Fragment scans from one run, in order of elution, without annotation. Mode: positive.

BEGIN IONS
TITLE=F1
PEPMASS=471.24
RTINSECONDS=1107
170.94 8
197.08 9
209.08 8
211.12 13
223.01 9
225.06 6
263.04 34
265.08 32
281.07 12
283.06 9
291.20 5
299.16 17
301.14 6
305.32 12
309.12 5
371.30 17
381.28 7
389.21 8
399.37 44
417.38 100
435.20 64
453.23 42
END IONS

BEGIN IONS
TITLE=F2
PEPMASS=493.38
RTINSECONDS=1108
163.02 12
259.48 6
297.14 13
306.96 8
340.26 25
341.13 31
362.51 7
373.34 7
377.01 12
389.22 9
393.07 11
405.05 24
419.31 9
431.35 23
432.65 8
433.38 23
435.13 31
447.32 10
457.16 9
465.15 8
475.34 100
493.31 29
END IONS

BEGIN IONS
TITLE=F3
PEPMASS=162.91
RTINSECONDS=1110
80.88 2
90.89 1
92.92 1
94.96 1
104.85 100
106.94 7
120.87 14
133.32 2
134.85 10
141.87 3
142.59 3
145.03 20
162.99 5
END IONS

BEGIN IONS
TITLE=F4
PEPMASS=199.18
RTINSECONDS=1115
71.82 4
73.87 100
99.93 44
111.05 2
116.85 10
121.16 2
135.05 2
137.79 1
138.99 2
141.01 2
143.00 1
152.97 4
157.02 3
157.99 4
163.09 7
168.13 1
170.34 2
178.25 3
178.99 2
181.08 16
183.99 1
199.17 3
END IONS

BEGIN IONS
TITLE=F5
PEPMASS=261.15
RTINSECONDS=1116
122.80 13
127.04 18
139.01 45
165.74 10
173.09 8
199.12 8
199.99 14
201.07 12
203.18 34
210.14 10
215.00 19
217.06 10
218.89 28
219.99 83
225.12 19
232.91 13
240.23 72
243.08 100
247.12 30
251.15 8
252.19 9
261.18 50
END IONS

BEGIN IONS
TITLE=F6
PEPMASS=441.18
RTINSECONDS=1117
223.14 5
237.12 7
239.14 4
249.23 5
251.14 17
253.17 20
267.12 6
269.09 5
277.19 9
287.23 9
291.20 3
295.15 5
311.05 12
335.29 3
352.86 5
355.27 5
367.22 5
369.45 5
379.32 4
387.39 23
405.30 100
423.29 94
END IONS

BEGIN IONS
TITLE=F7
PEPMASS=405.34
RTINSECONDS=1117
195.07 8
209.06 10
211.17 6
223.13 11
237.15 12
249.07 21
251.10 24
263.14 12
265.28 6
275.20 9
277.21 21
279.26 7
289.21 6
291.15 17
293.27 8
295.22 7
317.21 7
331.37 6
344.95 6
359.26 16
369.24 16
387.19 100
END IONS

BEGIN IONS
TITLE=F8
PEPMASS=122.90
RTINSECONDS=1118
56.86 1
66.88 1
78.85 3
80.99 19
81.86 100
94.88 19
102.30 13
104.94 2
122.93 51
END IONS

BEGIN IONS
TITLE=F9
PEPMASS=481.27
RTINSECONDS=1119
195.27 24
209.04 24
251.07 24
265.06 32
305.18 42
309.12 29
321.34 22
325.33 29
335.53 20
336.99 22
349.25 26
351.06 24
357.35 21
393.32 21
407.29 27
421.24 64
423.12 75
435.24 32
437.25 77
445.16 23
463.22 94
481.28 100
END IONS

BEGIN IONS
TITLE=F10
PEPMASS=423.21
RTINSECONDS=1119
209.07 6
235.06 4
248.99 3
251.16 17
264.94 4
267.09 4
269.18 27
277.13 11
291.13 4
295.20 8
309.08 5
323.16 3
335.21 3
349.21 4
359.35 3
363.29 16
365.24 11
369.40 6
377.34 5
379.22 4
387.27 26
405.24 100
END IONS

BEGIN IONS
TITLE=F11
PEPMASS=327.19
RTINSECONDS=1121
122.85 20
136.99 47
169.04 20
172.92 17
178.96 22
197.01 75
209.00 16
214.91 51
221.21 15
239.25 38
251.15 18
253.14 47
254.24 22
265.08 23
266.13 53
269.09 25
271.80 21
282.38 63
285.65 37
291.36 45
308.99 100
327.18 17
END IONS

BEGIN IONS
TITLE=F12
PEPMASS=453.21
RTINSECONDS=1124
181.14 7
208.98 7
223.09 9
237.04 7
247.29 7
265.09 9
267.18 7
279.24 8
281.11 49
283.24 15
289.11 7
299.21 46
301.18 12
311.21 8
359.26 8
365.20 9
389.33 8
393.07 10
395.27 8
399.25 13
417.28 72
435.25 100
END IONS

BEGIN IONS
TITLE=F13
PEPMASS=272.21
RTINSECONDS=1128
101.92 1
103.97 100
156.23 1
173.97 2
190.12 1
208.60 1
225.99 1
227.99 1
230.93 11
236.15 1
237.35 2
239.26 2
240.27 4
241.03 4
244.21 1
249.28 2
254.04 13
255.12 2
272.24 4
END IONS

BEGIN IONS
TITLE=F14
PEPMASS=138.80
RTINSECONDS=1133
68.84 2
78.89 2
79.94 1
80.87 6
82.98 2
92.95 7
94.91 88
95.71 3
96.84 32
97.71 10
108.98 4
109.94 4
110.91 23
117.93 32
119.59 1
120.96 100
122.87 3
126.70 2
129.61 2
139.00 26
END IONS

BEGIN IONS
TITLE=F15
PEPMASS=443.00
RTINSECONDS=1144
177.06 31
209.04 38
222.88 52
237.08 81
239.17 44
252.89 29
255.12 94
261.43 30
283.00 54
284.29 32
311.17 52
312.35 30
313.28 83
323.11 34
326.98 47
369.13 58
385.09 93
397.33 40
403.21 40
407.10 100
424.51 69
425.30 47
END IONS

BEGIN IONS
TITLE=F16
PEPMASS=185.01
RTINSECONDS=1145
80.94 2
96.88 2
110.70 1
120.99 6
122.90 2
125.07 3
127.03 2
129.00 1
129.90 7
139.02 23
140.89 2
143.05 6
143.88 14
148.98 6
156.31 5
156.94 37
158.01 51
164.08 3
167.07 16
167.98 7
170.03 4
184.99 100
END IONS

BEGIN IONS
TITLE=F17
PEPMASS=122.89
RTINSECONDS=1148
56.95 2
66.95 1
80.96 19
81.85 100
94.95 17
102.38 8
111.29 1
122.91 28
END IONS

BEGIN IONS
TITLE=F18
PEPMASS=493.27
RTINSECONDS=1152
237.18 16
248.78 16
277.14 13
317.10 13
323.16 18
340.24 24
341.35 30
345.08 11
349.29 19
361.05 18
363.18 26
365.06 17
377.07 16
378.97 16
405.18 15
433.31 43
435.21 69
447.24 35
449.27 12
457.13 32
475.29 100
493.28 36
END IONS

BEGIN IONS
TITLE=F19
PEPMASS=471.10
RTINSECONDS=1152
192.99 23
196.96 17
207.06 13
209.04 21
239.08 16
249.30 14
251.12 21
267.09 30
281.07 49
311.18 13
323.09 16
341.12 45
355.07 19
367.19 13
381.15 13
397.10 15
399.26 20
411.35 15
417.14 35
425.29 14
435.23 55
453.03 100
END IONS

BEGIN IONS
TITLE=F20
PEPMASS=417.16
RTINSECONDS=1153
211.07 3
235.02 6
245.08 9
261.12 9
263.13 72
265.08 5
271.05 4
275.20 4
277.26 5
287.09 5
289.16 38
291.20 5
303.07 10
305.26 6
307.25 6
309.17 6
343.25 9
371.10 15
375.23 4
381.29 12
389.35 6
399.30 100
END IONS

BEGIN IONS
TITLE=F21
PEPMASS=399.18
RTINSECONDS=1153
177.04 4
209.04 4
223.12 4
235.15 8
237.20 6
245.12 13
247.11 5
249.14 5
261.05 21
263.08 19
271.20 4
277.13 9
287.08 9
289.14 100
291.14 9
305.17 5
325.09 4
341.13 4
363.33 5
371.25 5
380.27 13
381.26 42
END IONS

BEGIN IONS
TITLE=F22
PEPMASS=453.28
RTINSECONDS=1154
152.99 5
171.01 11
183.02 5
196.96 8
237.24 8
247.13 7
261.11 6
263.12 34
265.14 24
267.19 8
281.15 6
283.17 6
289.05 16
303.14 6
323.14 6
381.18 5
389.00 6
391.20 8
399.24 41
407.32 5
417.28 81
435.27 100
END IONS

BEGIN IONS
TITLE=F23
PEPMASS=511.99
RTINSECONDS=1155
193.05 10
208.97 26
223.18 18
238.93 9
266.93 19
305.14 9
339.18 10
351.29 9
359.29 10
379.14 16
381.07 35
417.27 12
423.37 13
437.63 23
451.19 20
452.08 9
453.22 12
465.25 12
467.41 12
475.24 21
493.24 100
494.28 23
END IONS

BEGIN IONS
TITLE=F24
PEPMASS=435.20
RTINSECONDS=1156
235.10 3
251.20 2
261.17 5
263.15 16
265.23 4
267.09 3
277.09 3
281.10 6
289.18 15
291.25 3
293.11 3
305.21 3
307.14 8
325.19 14
349.23 3
371.31 4
375.22 4
377.25 3
381.22 4
389.33 5
399.32 33
417.25 100
END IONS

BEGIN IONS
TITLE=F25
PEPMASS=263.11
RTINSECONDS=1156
122.98 3
170.96 14
193.10 6
194.09 14
195.00 12
203.11 4
204.96 6
207.04 16
208.08 8
209.02 7
217.02 4
219.13 10
220.07 9
221.04 52
222.03 8
230.06 7
233.00 4
234.01 18
235.04 76
245.10 75
248.00 100
263.14 23
END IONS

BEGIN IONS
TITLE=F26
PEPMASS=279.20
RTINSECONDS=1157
122.94 9
132.99 12
164.72 11
169.04 12
178.96 17
191.03 18
193.00 13
200.84 32
202.46 9
205.02 18
208.75 11
219.12 55
221.05 100
223.19 9
233.20 23
237.15 11
238.09 11
243.12 13
258.56 48
261.16 62
266.96 9
267.59 9
END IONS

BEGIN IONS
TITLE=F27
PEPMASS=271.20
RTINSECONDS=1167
108.91 8
111.02 8
122.91 12
197.05 24
199.13 11
207.06 12
211.16 11
212.98 11
215.07 9
220.19 8
225.07 28
229.03 12
230.05 49
235.13 15
240.10 100
241.23 9
248.30 10
250.51 39
253.08 76
254.17 20
261.58 15
271.03 35
END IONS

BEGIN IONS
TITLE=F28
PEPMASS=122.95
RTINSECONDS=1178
66.94 3
80.97 16
81.79 100
94.94 19
101.80 2
102.54 4
105.01 1
123.01 32
END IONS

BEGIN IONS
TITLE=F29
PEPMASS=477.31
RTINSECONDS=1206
193.16 8
235.13 9
249.18 6
266.98 6
319.00 7
355.18 40
360.75 15
373.11 9
375.48 7
389.37 22
399.15 6
403.30 11
415.38 14
417.27 24
419.23 39
431.21 8
433.29 13
436.06 6
441.28 12
449.60 6
459.31 100
477.16 8
END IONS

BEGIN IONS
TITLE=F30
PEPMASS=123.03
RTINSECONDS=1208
56.95 1
66.93 3
80.92 18
81.79 100
94.99 19
99.82 2
102.35 6
122.98 29
END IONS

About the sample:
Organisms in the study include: Echinacea purpurea, Withania somnifera, Actaea racemosa
MS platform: LTQ XL
Preparation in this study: Plant material and supplements extracted; some extracts fractionated by water-methanol steps; analysed by LC-MS/MS on an LTQ XL.
Sample: material: commercial supplement
Title: Analysis of botanicals and botanical supplements by LC-MS/MS-based molecular networking: approaches for annotating plant metabolites and authentication
Repository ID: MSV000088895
